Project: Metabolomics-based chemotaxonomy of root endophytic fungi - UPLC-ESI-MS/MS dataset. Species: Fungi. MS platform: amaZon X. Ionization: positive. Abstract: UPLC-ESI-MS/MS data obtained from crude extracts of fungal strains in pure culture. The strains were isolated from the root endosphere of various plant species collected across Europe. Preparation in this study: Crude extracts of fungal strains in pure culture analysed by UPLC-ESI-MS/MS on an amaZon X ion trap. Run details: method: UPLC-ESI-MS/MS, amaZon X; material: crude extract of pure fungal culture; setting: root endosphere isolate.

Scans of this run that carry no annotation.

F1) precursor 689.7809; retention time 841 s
205.085 [61]
218.865 [39]
350.046 [100]
350.930 [63]
410.897 [35]
433.092 [48]
516.179 [51]
549.433 [49]
602.585 [36]
607.429 [36]
608.115 [39]
616.491 [42]
644.459 [34]
671.022 [40]
671.531 [57]
672.116 [36]
672.306 [57]
673.430 [73]

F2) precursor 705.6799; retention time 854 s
417.028 [100]
418.021 [27]
419.000 [5]
565.078 [34]
566.120 [6]

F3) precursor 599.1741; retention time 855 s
233.866 [79]
302.991 [50]
319.091 [73]
328.928 [100]
333.178 [46]
359.429 [49]
372.084 [100]
375.053 [62]
414.709 [42]
469.085 [88]
517.084 [58]
535.250 [66]
551.428 [64]
552.275 [77]
579.334 [47]
580.181 [51]
581.243 [71]
597.188 [49]

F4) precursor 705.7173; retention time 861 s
276.846 [6]
350.042 [8]
350.940 [5]
385.178 [5]
417.020 [100]
417.127 [16]
417.984 [27]
418.986 [10]
477.100 [10]
561.084 [4]
565.087 [24]
566.120 [8]
577.143 [12]
578.243 [5]
587.306 [6]
607.272 [5]
673.397 [4]
691.803 [11]

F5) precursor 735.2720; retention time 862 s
383.066 [7]
385.115 [23]
386.080 [14]
501.207 [98]
502.171 [45]
503.149 [10]
517.180 [12]
518.862 [11]
519.234 [52]
519.864 [8]
520.154 [25]
521.116 [6]
652.818 [22]
653.303 [100]
653.927 [13]
654.315 [61]
655.343 [15]
733.526 [15]

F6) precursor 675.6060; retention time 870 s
252.990 [39]
330.897 [42]
339.084 [56]
350.210 [100]
354.084 [38]
368.991 [51]
387.053 [31]
406.116 [24]
419.022 [32]
502.116 [29]
535.180 [29]
555.322 [41]
595.240 [32]
623.178 [29]
625.085 [25]
628.337 [24]
629.397 [34]
656.397 [74]

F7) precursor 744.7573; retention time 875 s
607.258 [12]
607.560 [5]
608.302 [4]
663.351 [100]
664.364 [94]
664.827 [10]
665.375 [16]
675.338 [6]

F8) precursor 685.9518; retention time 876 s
221.928 [22]
384.084 [13]
384.866 [14]
405.015 [33]
412.022 [13]
472.335 [19]
511.240 [13]
513.303 [14]
515.288 [100]
516.231 [23]
541.334 [10]
545.259 [24]
552.365 [9]
603.274 [13]
667.478 [13]
668.379 [12]
668.624 [9]
684.295 [15]

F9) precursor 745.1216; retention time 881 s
533.147 [6]
607.306 [9]
608.200 [8]
663.338 [64]
664.330 [100]
665.360 [16]

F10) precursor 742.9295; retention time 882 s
607.263 [14]
608.207 [17]
663.333 [100]
664.379 [35]
665.406 [8]
675.423 [4]

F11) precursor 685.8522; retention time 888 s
195.959 [35]
405.116 [35]
429.093 [27]
439.084 [72]
450.084 [100]
458.991 [72]
470.991 [65]
485.927 [18]
515.147 [74]
528.232 [52]
569.334 [19]
601.746 [60]
602.959 [23]
603.448 [60]
604.223 [70]
651.366 [67]
653.397 [79]
667.476 [35]

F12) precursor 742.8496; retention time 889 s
607.249 [19]
608.383 [7]
662.775 [5]
663.359 [100]
664.358 [72]
665.415 [7]
675.365 [5]
